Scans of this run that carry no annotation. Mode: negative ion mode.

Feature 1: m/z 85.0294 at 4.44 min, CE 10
57.9932,65|85.0294,100

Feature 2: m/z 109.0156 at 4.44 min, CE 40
50.7097,8|51.7461,8|64.4608,8|66.0098,10|83.7806,7|
85.8073,8|101.2667,10|109.0156,100

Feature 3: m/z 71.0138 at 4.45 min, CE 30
57.3583,21|71.0139,100

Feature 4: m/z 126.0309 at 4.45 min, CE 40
55.0304,22|126.0310,100

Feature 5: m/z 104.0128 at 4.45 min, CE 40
53.8268,6|82.0548,6|104.0128,100

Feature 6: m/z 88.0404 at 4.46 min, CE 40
88.0405,100|88.4920,3

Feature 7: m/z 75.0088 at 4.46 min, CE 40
59.6416,5|71.3233,5|75.0088,100

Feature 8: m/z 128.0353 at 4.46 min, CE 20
113.3014,3|128.0354,100

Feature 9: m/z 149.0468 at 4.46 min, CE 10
61.9885,74|63.9926,100|103.0005,16|111.9768,18|149.0472,100

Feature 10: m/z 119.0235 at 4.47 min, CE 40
61.9884,39|66.0098,78|76.9700,100|92.0130,15|93.0209,21|
94.9809,25|101.0065,16

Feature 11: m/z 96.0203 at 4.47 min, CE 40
51.3830,2|52.5380,2|62.5628,2|71.7098,3|73.9578,3|
76.3445,2|96.0204,100

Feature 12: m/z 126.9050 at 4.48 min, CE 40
59.3963,2|93.1783,2|99.5224,2|120.1668,2|126.9052,100

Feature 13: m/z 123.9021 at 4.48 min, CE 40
75.0410,4|79.9577,11|123.9022,100

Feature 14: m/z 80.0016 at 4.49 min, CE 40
57.1560,18|65.0660,21|80.0015,100

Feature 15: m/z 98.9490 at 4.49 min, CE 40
59.0138,26|71.0138,4|98.9490,100

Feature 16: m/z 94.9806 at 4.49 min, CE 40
57.2969,13|76.9703,100|94.9806,96

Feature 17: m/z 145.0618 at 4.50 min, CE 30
61.9883,39|66.0097,28|101.0720,36|109.0409,29|127.0515,66|
128.0346,20|145.0616,100

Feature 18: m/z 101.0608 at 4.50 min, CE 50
56.8547,40|61.9885,100

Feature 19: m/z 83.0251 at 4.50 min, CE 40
56.0252,1|68.0016,7|83.0252,100

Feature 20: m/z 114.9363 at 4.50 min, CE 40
59.0139,19|71.0501,5|87.0088,100|97.9315,6|114.9358,80

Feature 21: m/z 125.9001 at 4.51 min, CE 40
86.1977,4|96.5966,5|114.8391,5|125.9000,100

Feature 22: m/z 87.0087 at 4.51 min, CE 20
81.5511,12|87.0090,100

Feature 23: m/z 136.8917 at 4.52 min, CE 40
56.0616,4|66.0099,5|93.0348,5|136.8917,100

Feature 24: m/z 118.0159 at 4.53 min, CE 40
66.0098,11|74.0251,12|90.0098,38|100.9261,13|118.0160,100

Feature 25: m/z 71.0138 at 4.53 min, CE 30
70.6590,16|71.0138,100

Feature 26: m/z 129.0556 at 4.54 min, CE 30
117.9212,66|129.0563,100

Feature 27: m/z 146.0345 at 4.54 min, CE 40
61.9884,100|66.0098,17|118.0162,3|146.0365,12

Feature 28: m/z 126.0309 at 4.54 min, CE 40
55.0305,46|70.0793,19|126.0310,100

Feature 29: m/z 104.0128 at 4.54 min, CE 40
58.9794,7|59.5808,7|68.3198,7|73.6592,7|101.0582,6|
104.0128,100

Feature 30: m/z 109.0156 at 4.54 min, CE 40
66.0100,14|85.1108,7|109.0158,100

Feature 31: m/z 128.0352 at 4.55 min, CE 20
120.1335,2|128.0355,100

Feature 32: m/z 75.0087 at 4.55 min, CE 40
75.0088,100

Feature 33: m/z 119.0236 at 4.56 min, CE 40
60.9752,8|61.9884,36|66.0098,81|76.9701,100|92.0129,17|
93.0209,31|94.9809,21|101.0065,15|101.9238,10

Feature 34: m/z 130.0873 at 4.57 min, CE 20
61.9883,16|130.0872,100

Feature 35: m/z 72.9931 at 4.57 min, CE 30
72.9930,19|73.0295,100

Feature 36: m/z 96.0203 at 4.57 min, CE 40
52.2580,2|60.6383,2|62.7996,3|96.0204,100

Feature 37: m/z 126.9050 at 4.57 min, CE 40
59.0139,4|109.0413,3|126.9051,100

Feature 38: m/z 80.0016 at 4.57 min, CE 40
51.4042,3|51.4924,3|80.0017,100

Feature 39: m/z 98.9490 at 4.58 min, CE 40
59.0137,22|93.0390,4|98.9491,100

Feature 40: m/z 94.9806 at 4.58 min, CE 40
76.9702,100|81.0077,14|94.9807,66

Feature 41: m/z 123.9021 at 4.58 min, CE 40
79.9573,20|123.9020,100

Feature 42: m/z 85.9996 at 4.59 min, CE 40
51.5560,18|52.4318,20|57.3452,17|62.4424,16|85.9996,100

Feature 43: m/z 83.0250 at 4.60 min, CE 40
68.0017,6|83.0251,100

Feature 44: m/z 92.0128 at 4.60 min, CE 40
65.0145,100|66.0100,80|72.5075,22

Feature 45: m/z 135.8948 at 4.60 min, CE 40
66.0099,14|93.0210,42|109.0160,10|135.8947,100

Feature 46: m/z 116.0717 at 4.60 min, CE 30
99.9260,36|116.0719,100

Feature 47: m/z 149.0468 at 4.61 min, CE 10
61.9886,56|63.9927,73|111.9073,14|149.0473,100

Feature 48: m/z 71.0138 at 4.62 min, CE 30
71.0138,100

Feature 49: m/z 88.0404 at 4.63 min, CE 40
62.2082,3|88.0403,100

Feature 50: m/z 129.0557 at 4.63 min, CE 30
57.0348,93|58.0298,100|67.1398,86

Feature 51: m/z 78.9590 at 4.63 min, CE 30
70.0345,9|78.9592,100

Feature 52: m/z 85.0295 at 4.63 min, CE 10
57.9935,60|85.0297,100

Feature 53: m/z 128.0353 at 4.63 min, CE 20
100.9958,2|128.0355,100

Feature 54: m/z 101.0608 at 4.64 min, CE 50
61.9883,100

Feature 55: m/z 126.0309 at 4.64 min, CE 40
55.0303,24|109.0871,23|126.0309,100

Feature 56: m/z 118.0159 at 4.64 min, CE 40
56.0239,5|66.0099,9|74.0245,5|84.1048,4|90.0099,38|
100.9263,18|109.9886,5|118.0159,100

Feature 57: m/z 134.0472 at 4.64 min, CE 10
66.0097,2|134.0473,100

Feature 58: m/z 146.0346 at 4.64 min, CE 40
61.9884,100|66.0097,16|92.0127,3|118.0161,3|119.0244,4|
146.0365,11

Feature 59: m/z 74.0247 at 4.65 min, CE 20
69.9763,3|74.0248,100

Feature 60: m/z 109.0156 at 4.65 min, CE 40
57.3512,8|62.5668,7|64.3293,7|66.0098,8|66.8186,8|
72.7400,7|109.0157,100

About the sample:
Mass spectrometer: Thermo Orbitrap Exploris 120
Sample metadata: run type: pooled QC; method: QC scan range m/z 70-160; material: Colon; chromatography: HILIC; Atlantis Premier BEH Z-HILIC Column (2.1 × 100 mm, 1.7 μm)
Title: Untargeted metabolomics of the colon tissues from TIGARf/f mice and TIGARf/fVil1-Cre mice
